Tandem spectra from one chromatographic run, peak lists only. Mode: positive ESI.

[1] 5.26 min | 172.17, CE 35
108.0073(3)
128.0788(2)
129.9288(5)
130.9396(100)
154.0447(66)

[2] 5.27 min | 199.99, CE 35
97.8790(3)
113.0914(2)
158.8410(100)
172.1604(5)
182.0067(14)
183.0147(4)

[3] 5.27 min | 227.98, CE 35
149.0243(2)
186.9574(100)
199.9592(4)
210.1377(22)

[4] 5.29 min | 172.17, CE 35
125.8980(7)
129.8837(7)
130.8238(100)
136.1649(2)
144.1225(5)
154.0388(26)
155.1896(5)
160.0471(5)

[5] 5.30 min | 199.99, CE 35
140.0476(4)
158.8240(100)
164.0425(2)
172.0011(2)
182.0208(10)

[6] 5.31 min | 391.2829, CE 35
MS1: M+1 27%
144.8292(18)
148.9568(100)
150.0762(39)
167.8210(13)
174.9988(13)
193.0530(13)
260.9871(51)
263.9029(29)
278.1501(8)
279.7226(84)
303.9004(12)
308.2900(17)
351.1217(49)
351.9183(16)
387.9049(16)

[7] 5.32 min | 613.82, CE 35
247.0370(25)
357.9301(55)
415.3809(16)
461.8086(20)
479.2009(35)
497.8962(23)
541.7862(60)
555.3929(39)
563.2855(100)
599.0302(32)

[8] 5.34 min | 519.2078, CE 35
290.1944(15)
457.1668(46)
465.2281(100)
483.2843(20)
501.0798(11)

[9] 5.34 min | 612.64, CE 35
527.8647(100)

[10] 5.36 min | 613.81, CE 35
298.0319(9)
451.0342(17)
452.2032(35)
457.4998(23)
468.7488(92)
488.7128(28)
588.7470(100)
595.4206(47)
610.1418(10)

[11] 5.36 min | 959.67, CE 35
332.4998(92)
767.0481(100)

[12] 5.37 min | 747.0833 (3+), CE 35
1850.5198(12)
1902.5417(20)
1906.2463(18)
1908.1517(13)
1924.1882(14)
1927.8988(11)
1937.6008(15)
1945.9128(54)
1948.1007(33)
1951.0179(24)
1960.2322(31)
1964.3900(42)
1967.8420(18)
1970.1715(28)
1975.0266(65)
1981.2527(64)
1984.3905(15)
1985.9680(13)
1991.3551(100)
1992.6691(12)
1994.9313(20)
1999.5847(29)

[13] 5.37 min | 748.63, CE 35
571.0956(88)
702.2266(48)
704.2264(100)
707.4243(26)

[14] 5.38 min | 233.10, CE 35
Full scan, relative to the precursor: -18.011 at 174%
126.8800(3)
173.2127(4)
187.0556(8)
191.1626(11)
191.9169(100)
197.1273(7)
203.1393(5)
204.8968(14)
214.9810(50)
217.9138(24)

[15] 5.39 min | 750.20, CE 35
571.8151(16)
598.3713(100)

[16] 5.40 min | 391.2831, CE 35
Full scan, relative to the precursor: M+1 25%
149.0374(100)
150.0819(12)
167.1074(10)
260.2463(19)
260.8845(4)
261.9408(3)
279.1360(10)
280.2513(41)
345.9784(4)
348.1420(11)
350.9548(21)
362.1486(5)
373.8522(12)

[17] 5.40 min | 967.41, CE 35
277.8513(87)
508.9563(100)
893.2543(40)
927.0225(39)

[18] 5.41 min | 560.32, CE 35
155.1454(55)
334.9044(57)
437.8732(14)
513.9352(100)
537.2873(59)
542.3436(66)

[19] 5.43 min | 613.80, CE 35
180.1446(14)
366.0379(21)
543.9755(73)
579.2621(100)
582.3392(33)
604.7174(27)

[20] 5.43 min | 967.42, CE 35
463.8531(62)
922.8734(100)

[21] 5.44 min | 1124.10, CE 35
340.7329(21)
518.2527(50)
896.9562(100)
900.0582(11)
991.9607(27)
1077.7448(52)

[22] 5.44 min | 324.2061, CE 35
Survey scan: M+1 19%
268.0965(29)
269.1634(100)
283.9065(4)
307.0984(3)

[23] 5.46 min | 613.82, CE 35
385.3382(100)
459.3845(23)
474.3597(36)
572.0251(63)
596.5677(65)

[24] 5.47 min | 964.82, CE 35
867.2388(72)
934.4366(100)

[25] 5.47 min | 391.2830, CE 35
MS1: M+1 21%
148.9563(100)
150.0416(50)
166.9773(20)
168.0109(13)
238.2365(6)
276.2131(15)
279.2991(21)
280.2834(35)
302.8923(9)
325.9178(7)
345.9836(3)
347.9219(8)
374.2121(9)
374.9813(16)

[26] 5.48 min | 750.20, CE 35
481.4576(51)
656.6423(22)
732.3412(100)

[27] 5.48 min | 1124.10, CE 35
397.3371(39)
827.7546(100)

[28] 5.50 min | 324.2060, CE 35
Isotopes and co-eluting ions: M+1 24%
212.1255(3)
268.1274(100)

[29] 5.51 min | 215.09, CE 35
168.9055(10)
178.9931(5)
187.0788(6)
197.1323(100)

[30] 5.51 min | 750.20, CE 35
749.6194(100)

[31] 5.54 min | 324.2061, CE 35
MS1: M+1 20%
212.0676(3)
268.1617(100)

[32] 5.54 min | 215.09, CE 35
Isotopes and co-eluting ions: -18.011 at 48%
151.1016(2)
154.8922(3)
168.9447(6)
170.8869(3)
179.0464(9)
187.0531(7)
197.1002(100)

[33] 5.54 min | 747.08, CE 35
336.7163(47)
702.0975(100)
728.7995(50)

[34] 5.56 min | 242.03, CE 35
200.9339(100)
213.8943(6)
224.0927(10)
225.1292(4)

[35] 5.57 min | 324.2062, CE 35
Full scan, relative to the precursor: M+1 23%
212.1277(3)
268.1548(100)

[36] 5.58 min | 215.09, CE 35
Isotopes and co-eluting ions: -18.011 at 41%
169.0040(4)
179.0945(7)
187.0537(6)
197.0212(100)

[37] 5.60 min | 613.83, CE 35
210.0699(27)
410.8677(11)
467.6522(25)
493.1928(24)
500.9628(27)
531.7000(10)
552.0178(100)
576.7206(12)
586.4351(47)
596.4348(42)

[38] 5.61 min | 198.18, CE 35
68.9747(13)
71.9727(10)
81.0419(25)
82.9288(34)
85.0591(11)
85.9564(9)
90.9196(9)
95.0549(11)
97.0086(42)
99.9945(11)
107.0574(27)
110.9864(16)
114.1184(22)
120.9938(18)
125.1452(13)
137.8303(14)
139.1350(21)
156.8445(70)
162.9581(34)
170.0656(34)
180.0963(100)
181.0925(11)

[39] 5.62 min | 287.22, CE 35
110.9369(21)
136.9398(10)
159.1812(5)
163.1492(8)
173.1588(17)
189.1737(9)
199.0018(14)
217.9617(10)
223.0975(6)
241.2024(100)
242.2346(12)
242.9520(13)
245.2686(6)
245.9547(6)
251.1682(6)
269.1346(54)

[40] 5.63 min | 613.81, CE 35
216.2508(19)
477.8591(64)
557.3804(58)
567.1341(24)
583.0493(18)
596.4758(100)
605.7507(29)

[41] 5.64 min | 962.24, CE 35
320.3342(29)
506.3272(100)
892.1182(36)
944.6052(27)

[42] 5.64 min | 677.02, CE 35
177.0651(15)
484.2765(52)
580.4351(13)
589.3988(100)
604.8713(13)
654.0106(25)

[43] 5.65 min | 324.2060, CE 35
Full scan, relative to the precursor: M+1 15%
268.1741(23)
269.2240(100)
307.1375(8)

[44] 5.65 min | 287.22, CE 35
105.0253(7)
149.1107(5)
177.0997(9)
187.1550(12)
199.2457(10)
225.0461(53)
227.9759(4)
240.9030(18)
242.8143(9)
246.1326(61)
257.2292(8)
266.9656(15)
269.1625(100)

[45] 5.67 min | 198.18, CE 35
66.9742(8)
68.9950(18)
81.0415(29)
82.9749(59)
94.8660(27)
96.9243(73)
98.0430(10)
100.1014(38)
106.8714(42)
111.0916(21)
121.0101(29)
128.0106(14)
133.9969(6)
139.0038(14)
142.1563(21)
152.0616(10)
157.0151(55)
162.0102(13)
163.1205(28)
169.9193(39)
180.0766(100)
180.9998(30)

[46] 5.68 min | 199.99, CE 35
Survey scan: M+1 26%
84.0685(2)
101.0079(2)
154.1209(6)
158.8719(100)
182.1624(7)

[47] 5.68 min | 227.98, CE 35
142.0829(2)
183.1898(4)
186.9608(100)
207.0219(3)
209.1681(4)
210.1222(12)
211.1280(2)
216.0930(3)

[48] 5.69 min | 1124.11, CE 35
383.7685(43)
982.5779(100)
991.1675(25)

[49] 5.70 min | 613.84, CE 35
342.1243(73)
371.3109(100)

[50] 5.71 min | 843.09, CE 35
763.4484(100)

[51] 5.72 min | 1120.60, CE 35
890.3612(100)
952.2523(42)
1091.8931(37)

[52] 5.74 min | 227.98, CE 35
186.9681(100)
209.1132(5)
210.1172(9)

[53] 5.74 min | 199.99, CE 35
81.0137(2)
110.9827(3)
154.1041(4)
158.8943(100)
182.2136(7)

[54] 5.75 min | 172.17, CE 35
112.9948(4)
130.9638(100)
135.8494(3)
148.9878(5)
151.1513(6)
153.9955(29)

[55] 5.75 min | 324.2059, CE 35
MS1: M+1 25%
268.0333(29)
269.1404(100)
292.2898(3)

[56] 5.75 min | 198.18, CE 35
68.9946(5)
82.9134(24)
92.8931(12)
94.9591(22)
96.9836(47)
100.1279(11)
102.1375(5)
106.9077(8)
111.0613(36)
114.0011(31)
121.1415(26)
125.0369(14)
128.0779(13)
139.0812(6)
141.9930(5)
152.0871(18)
155.9158(18)
156.9121(60)
163.0372(10)
170.0771(23)
180.0639(100)
181.0422(14)

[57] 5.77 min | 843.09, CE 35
447.0052(100)
805.6862(44)

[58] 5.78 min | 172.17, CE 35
86.0418(3)
131.0122(100)
143.9770(16)
149.0798(4)
153.0585(3)
154.0202(33)

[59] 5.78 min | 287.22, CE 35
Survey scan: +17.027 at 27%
149.1767(10)
215.0978(13)
225.0365(10)
226.8389(9)
231.2099(4)
242.1410(15)
243.1866(12)
245.1238(9)
250.8787(12)
259.1624(28)
263.9029(19)
266.8820(12)
269.1855(100)
270.2773(32)

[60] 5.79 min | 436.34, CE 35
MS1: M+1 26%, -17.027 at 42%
346.8256(6)
376.0818(6)
391.1556(100)
401.2483(52)
418.8389(8)

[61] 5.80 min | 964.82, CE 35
743.7646(41)
912.1724(100)

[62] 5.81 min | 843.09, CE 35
344.4057(38)
500.3253(11)
809.0181(100)

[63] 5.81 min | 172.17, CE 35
109.9164(3)
112.8961(4)
125.9616(2)
130.0910(5)
130.9186(100)
143.9825(6)
148.9027(5)
153.9888(22)
154.9370(8)

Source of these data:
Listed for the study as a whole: food metagenome, blank sample
MS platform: LTQ-FT (Thermo Fisher Scientific)
Sample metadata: organism: food metagenome; food: Lactic acid bacteria beverages
Data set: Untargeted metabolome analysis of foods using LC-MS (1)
